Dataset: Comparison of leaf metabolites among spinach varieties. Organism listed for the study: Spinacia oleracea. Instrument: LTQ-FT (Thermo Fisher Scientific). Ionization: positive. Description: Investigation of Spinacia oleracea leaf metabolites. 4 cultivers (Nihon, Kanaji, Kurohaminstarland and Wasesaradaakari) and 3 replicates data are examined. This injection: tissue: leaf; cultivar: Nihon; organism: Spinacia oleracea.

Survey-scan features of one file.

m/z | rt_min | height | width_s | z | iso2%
621.352 | 36.35 | 2.7e4 | 10 | - | -
609.264 | 36.35 | 2.0e4 | 24 | - | -
853.563 | 36.35 | 1.2e4 | 44 | - | -
1232.353 | 36.42 | 3.6e4 | 18 | - | -
617.419 | 36.42 | 7.4e3 | 14 | - | -
142.097 | 36.49 | 2.9e4 | 18 | - | -
609.263 | 36.49 | 2.2e4 | 8 | - | -
376.034 | 36.52 | 4.2e4 | 11 | - | -
143.118 | 36.52 | 1.7e4 | 18 | - | -
861.547 | 36.52 | 1.2e4 | 21 | - | -
1124.679 | 36.57 | 3.8e4 | 23 | - | -
836.536 | 36.57 | 1.6e4 | 104 | - | -
861.359 | 36.60 | 3.8e4 | 16 | 1 | -
379.038 | 36.60 | 3.6e4 | 61 | - | -
126.544 | 36.60 | 3.4e4 | 11 | - | -
776.216 | 36.60 | 2.7e4 | 5 | - | -
252.583 | 36.60 | 1.8e4 | 9 | - | -
515.321 | 36.69 | 2.2e4 | 11 | - | -
540.601 | 36.72 | 1.1e4 | 18 | - | -
142.097 | 36.75 | 3.5e4 | 21 | - | -
249.206 | 36.78 | 2.0e4 | 30 | - | -
382.029 | 36.78 | 1.5e4 | 19 | - | -
378.026 | 36.81 | 1.7e4 | 215 | - | -
377.041 | 36.84 | 4.2e4 | 16 | - | -
476.277 | 36.84 | 3.7e4 | 9 | - | -
551.351 | 36.84 | 1.3e4 | 14 | - | -
304.641 | 36.84 | 1.1e4 | 41 | - | -
1004.323 | 36.84 | 8.1e3 | 7 | - | -
254.090 | 36.89 | 2.6e4 | 9 | - | -
253.088 | 36.89 | 1.8e4 | 9 | - | -
612.207 | 36.95 | 1.4e4 | 20 | - | -
188.019 | 36.95 | 9.3e3 | 14 | - | -
878.576 | 36.95 | 8.3e3 | 25 | - | -
610.268 | 36.95 | 7.0e3 | 9 | - | -
415.197 | 36.98 | 1.3e4 | 20 | - | -
1120.726 | 36.98 | 1.1e4 | 17 | - | -
610.210 | 36.98 | 8.0e3 | 118 | - | -
539.630 | 37.05 | 9.0e3 | 14 | - | -
1103.699 | 37.05 | 9.0e3 | 10 | - | -
415.448 | 37.05 | 8.4e3 | 10 | - | -
304.637 | 37.05 | 7.2e3 | 23 | - | -
818.412 | 37.08 | 1.3e4 | 14 | - | -
541.615 | 37.08 | 1.1e4 | 32 | - | -
198.185 | 37.08 | 6.3e3 | 16 | - | -
143.118 | 37.11 | 1.1e4 | 16 | - | -
1125.683 | 37.11 | 7.7e3 | 36 | - | -
188.019 | 37.21 | 1.0e4 | 18 | - | -
615.404 | 37.25 | 3.4e4 | 14 | 1 | -
810.432 | 37.25 | 1.1e4 | 16 | - | -
541.281 | 37.28 | 3.3e4 | 118 | - | -
249.206 | 37.28 | 1.6e4 | 14 | - | -
394.322 | 37.28 | 1.2e4 | 14 | - | -
539.625 | 37.28 | 1.1e4 | 12 | - | -
359.752 | 37.28 | 9.8e3 | 30 | - | -
835.491 | 37.28 | 6.2e3 | 22 | - | -
539.609 | 37.32 | 9.0e3 | 12 | - | -
189.017 | 37.32 | 6.9e3 | 22 | - | -
605.248 | 37.35 | 6.3e3 | 18 | - | -
470.356 | 37.39 | 2.1e4 | 22 | - | -
143.118 | 37.39 | 1.1e4 | 38 | - | -
553.595 | 37.42 | 1.2e4 | 14 | - | -
253.088 | 37.42 | 9.0e3 | 26 | - | -
539.618 | 37.42 | 8.6e3 | 12 | - | -
609.263 | 37.45 | 1.9e4 | 63 | 1 | -
726.359 | 37.45 | 8.6e3 | 32 | - | -
266.232 | 37.49 | 4.0e4 | 21 | - | -
376.042 | 37.49 | 2.0e4 | 28 | - | -
415.197 | 37.49 | 1.0e4 | 32 | - | -
810.950 | 37.49 | 4.4e3 | 12 | - | -
810.399 | 37.59 | 2.3e4 | 52 | - | -
810.433 | 37.59 | 1.0e4 | 10 | - | -
188.019 | 37.59 | 7.5e3 | 26 | - | -
142.097 | 37.62 | 2.8e4 | 16 | - | -
249.206 | 37.62 | 2.0e4 | 14 | - | -
189.018 | 37.62 | 6.9e3 | 42 | - | -
540.620 | 37.65 | 9.4e3 | 62 | 3 | -
236.184 | 37.68 | 4.1e4 | 34 | - | -
143.118 | 37.68 | 8.4e3 | 8 | - | -
376.042 | 37.71 | 1.5e4 | 15 | - | -
541.615 | 37.74 | 1.0e4 | 22 | - | -
224.185 | 37.74 | 8.2e3 | 42 | - | -
377.041 | 37.78 | 4.2e4 | 23 | - | -
142.097 | 37.81 | 2.8e4 | 22 | - | -
609.264 | 37.81 | 2.0e4 | 26 | - | -
1495.691 | 37.91 | 1.1e4 | 36 | - | -
391.284 | 37.95 | 1.0e4 | 110 | - | -
615.404 | 37.95 | 5.7e3 | 8 | - | -
469.341 | 37.95 | 3.9e3 | 10 | - | -
599.409 | 37.98 | 3.5e4 | 28 | 1 | -
269.812 | 37.98 | 1.1e4 | 18 | - | -
266.228 | 37.98 | 4.6e3 | 16 | - | -
541.280 | 38.01 | 3.3e4 | 18 | - | -
540.600 | 38.01 | 7.4e3 | 46 | - | -
380.037 | 38.01 | 3.9e3 | 10 | - | -
609.261 | 38.05 | 2.0e4 | 41 | - | -
188.019 | 38.08 | 1.1e4 | 14 | - | -
810.933 | 38.08 | 1.1e4 | 28 | - | -
266.232 | 38.12 | 3.4e4 | 40 | - | -
812.418 | 38.12 | 1.1e4 | 30 | - | -
679.389 | 38.15 | 1.9e4 | 10 | - | -
